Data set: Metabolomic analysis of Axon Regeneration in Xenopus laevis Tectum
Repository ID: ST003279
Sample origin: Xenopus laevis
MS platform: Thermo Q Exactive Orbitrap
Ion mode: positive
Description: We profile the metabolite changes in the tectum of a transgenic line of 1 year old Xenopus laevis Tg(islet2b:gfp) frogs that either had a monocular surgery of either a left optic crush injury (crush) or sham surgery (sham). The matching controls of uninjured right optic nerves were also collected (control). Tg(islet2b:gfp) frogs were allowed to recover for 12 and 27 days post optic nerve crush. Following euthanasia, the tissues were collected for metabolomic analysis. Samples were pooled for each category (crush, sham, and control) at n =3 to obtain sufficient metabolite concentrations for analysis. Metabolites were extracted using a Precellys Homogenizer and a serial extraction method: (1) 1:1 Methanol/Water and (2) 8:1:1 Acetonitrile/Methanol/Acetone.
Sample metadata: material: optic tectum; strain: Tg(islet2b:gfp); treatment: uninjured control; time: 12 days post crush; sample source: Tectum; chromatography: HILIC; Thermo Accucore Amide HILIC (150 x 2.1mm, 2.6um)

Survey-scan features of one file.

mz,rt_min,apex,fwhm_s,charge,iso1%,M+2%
106.086,2.40,2.4e5,6,-,-,-
87.699,2.40,2.1e5,6,-,-,-
87.705,2.40,1.3e5,6,-,-,-
284.324,2.42,1.3e6,8,-,-,-
685.390,2.42,9.9e5,7,-,-,-
115.123,2.42,8.9e5,3,-,-,-
393.208,2.42,8.9e5,6,-,-,-
652.409,2.42,6.8e5,6,-,-,-
393.284,2.42,5.5e5,5,-,-,-
656.392,2.42,5.0e5,8,-,-,-
462.348,2.42,4.2e5,5,-,-,-
316.320,2.42,4.2e5,5,-,-,-
599.388,2.42,3.7e5,5,-,-,-
468.388,2.42,3.6e5,8,-,-,-
405.052,2.42,3.5e5,9,-,-,-
273.261,2.42,3.4e5,8,-,-,-
336.242,2.42,2.6e5,7,-,-,-
550.349,2.42,2.4e5,7,-,-,-
300.308,2.42,2.1e5,7,-,-,-
569.344,2.42,2.1e5,7,-,-,-
582.368,2.42,2.0e5,7,-,-,-
229.271,2.42,1.9e5,7,-,-,-
703.377,2.42,1.6e5,3,-,-,-
349.182,2.52,1.3e6,3,-,-,-
522.318,2.52,1.3e6,3,-,-,-
118.086,2.52,1.3e6,3,-,-,-
328.232,2.52,1.3e6,3,-,-,-
553.312,2.52,1.3e6,3,-,-,-
217.104,2.52,1.3e6,3,-,-,-
277.113,2.52,1.2e6,3,-,-,-
273.166,2.52,1.2e6,3,-,-,-
708.487,2.52,1.2e6,3,1,39,-
409.182,2.52,1.2e6,3,-,-,-
270.278,2.52,1.2e6,3,-,-,-
597.338,2.52,1.2e6,3,-,-,-
698.422,2.52,1.2e6,3,1,19,26
299.305,2.52,1.2e6,3,-,-,-
242.283,2.52,1.2e6,3,-,-,-
300.289,2.52,1.1e6,3,-,-,-
271.273,2.52,1.0e6,4,-,-,-
97.076,2.52,1.0e6,3,-,-,-
366.291,2.52,1.0e6,3,-,-,-
564.357,2.52,9.9e5,3,1,23,-
111.092,2.52,9.7e5,3,-,-,-
312.288,2.52,9.4e5,3,-,-,-
258.278,2.52,9.4e5,3,-,-,-
414.335,2.52,9.4e5,4,-,-,-
453.208,2.52,9.3e5,3,-,-,-
444.330,2.52,9.1e5,3,-,-,-
685.390,2.52,9.0e5,4,-,-,-
414.146,2.52,8.9e5,3,1,23,-
587.273,2.52,8.7e5,4,-,-,-
478.291,2.52,8.4e5,3,-,-,-
631.299,2.52,8.3e5,4,-,-,-
182.190,2.52,8.2e5,3,-,-,-
114.128,2.52,8.0e5,3,-,-,-
497.234,2.52,7.6e5,3,-,-,-
196.205,2.52,7.5e5,3,-,-,-
543.247,2.52,7.5e5,5,-,-,-
393.208,2.52,7.3e5,3,-,-,-
338.260,2.52,7.3e5,3,-,-,-
101.108,2.52,7.2e5,3,-,-,-
541.260,2.52,7.1e5,3,-,-,-
608.383,2.52,7.1e5,3,-,-,-
119.118,2.52,7.1e5,4,-,-,-
675.325,2.52,7.0e5,4,-,-,-
81.988,2.52,6.9e5,8,-,-,-
119.085,2.52,6.9e5,3,-,-,-
155.144,2.52,6.8e5,4,-,-,-
273.261,2.52,6.8e5,3,-,-,-
388.392,2.52,6.8e5,3,-,-,-
132.003,2.52,6.7e5,4,-,-,-
285.327,2.52,6.6e5,3,-,-,-
742.448,2.52,6.5e5,3,1,44,-
208.117,2.52,6.4e5,8,-,-,-
160.133,2.52,5.9e5,5,-,-,-
94.065,2.52,5.8e5,8,-,-,-
786.474,2.52,5.7e5,3,-,-,-
752.513,2.52,5.6e5,3,1,54,-
296.242,2.52,5.5e5,4,-,-,-
729.416,2.52,5.5e5,3,-,-,-
537.338,2.52,5.5e5,3,-,-,-
437.234,2.52,5.4e5,3,-,-,-
153.138,2.52,5.4e5,3,-,-,-
421.316,2.52,5.3e5,4,-,-,-
144.982,2.52,5.2e5,3,-,-,-
472.362,2.52,5.1e5,4,-,-,-
71.082,2.52,5.0e5,3,-,-,-
330.314,2.52,4.9e5,4,-,-,-
331.208,2.52,4.8e5,3,-,-,-
272.294,2.52,4.8e5,5,-,-,-
121.974,2.52,4.7e5,4,-,-,-
376.356,2.52,4.7e5,4,-,-,-
796.539,2.52,4.7e5,3,1,49,-
372.258,2.52,4.6e5,9,-,-,-
581.364,2.52,4.5e5,3,-,-,-
137.058,2.52,4.5e5,3,-,-,-
434.265,2.52,4.4e5,3,-,-,-
200.237,2.52,4.3e5,3,-,-,-
148.133,2.52,4.3e5,4,-,-,-
